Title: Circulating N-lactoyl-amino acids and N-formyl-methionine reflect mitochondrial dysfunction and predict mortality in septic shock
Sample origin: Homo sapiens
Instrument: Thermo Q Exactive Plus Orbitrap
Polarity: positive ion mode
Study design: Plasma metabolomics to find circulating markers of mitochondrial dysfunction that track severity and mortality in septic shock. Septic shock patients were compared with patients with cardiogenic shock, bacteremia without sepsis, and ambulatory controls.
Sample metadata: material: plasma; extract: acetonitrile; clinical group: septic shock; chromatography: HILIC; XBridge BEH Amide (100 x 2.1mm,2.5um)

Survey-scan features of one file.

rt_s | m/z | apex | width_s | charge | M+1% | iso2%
293 | 186.076 | 8.3e4 | 14 | - | - | -
293 | 591.188 | 8.1e4 | 7 | - | - | -
293 | 188.092 | 7.7e4 | 9 | - | - | -
293 | 786.599 | 7.6e4 | 12 | - | - | -
293 | 170.092 | 7.6e4 | 15 | - | - | -
293 | 195.032 | 6.8e4 | 9 | - | - | -
293 | 797.054 | 6.3e4 | 6 | - | - | -
295 | 85.028 | 8.6e5 | 5 | - | - | -
295 | 136.097 | 4.1e5 | 5 | - | - | -
295 | 167.048 | 4.0e5 | 8 | - | - | -
295 | 188.128 | 3.0e5 | 6 | - | - | -
295 | 127.021 | 2.7e5 | 7 | - | - | -
295 | 273.018 | 2.6e5 | 8 | - | - | -
295 | 383.094 | 2.5e5 | 6 | - | - | -
295 | 648.063 | 2.0e5 | 6 | - | - | -
295 | 549.153 | 1.9e5 | 5 | - | - | -
295 | 104.082 | 1.9e5 | 6 | - | - | -
295 | 143.048 | 1.8e5 | 6 | - | - | -
295 | 376.051 | 1.7e5 | 6 | - | - | -
295 | 120.102 | 1.6e5 | 6 | - | - | -
295 | 127.019 | 1.5e5 | 7 | - | - | -
295 | 501.065 | 1.4e5 | 5 | - | - | -
295 | 99.066 | 1.0e5 | 6 | - | - | -
295 | 446.163 | 7.6e4 | 12 | - | - | -
295 | 73.087 | 5.7e4 | 11 | - | - | -
296 | 251.036 | 8.2e5 | 7 | - | - | -
296 | 300.174 | 6.8e5 | 7 | - | - | -
296 | 240.109 | 6.7e5 | 7 | - | - | -
296 | 473.081 | 2.7e5 | 5 | - | - | -
296 | 298.151 | 2.7e5 | 6 | - | - | -
296 | 172.079 | 2.7e5 | 7 | - | - | -
296 | 198.073 | 1.8e5 | 5 | - | - | -
296 | 125.071 | 1.5e5 | 39 | - | - | -
296 | 372.237 | 1.4e5 | 6 | - | - | -
296 | 559.144 | 1.3e5 | 6 | - | - | -
296 | 332.110 | 1.1e5 | 5 | - | - | -
296 | 301.118 | 1.0e5 | 5 | - | - | -
296 | 780.263 | 8.4e4 | 5 | - | - | -
296 | 123.055 | 7.2e4 | 16 | - | - | -
297 | 316.136 | 1.1e6 | 9 | 1 | 10 | -
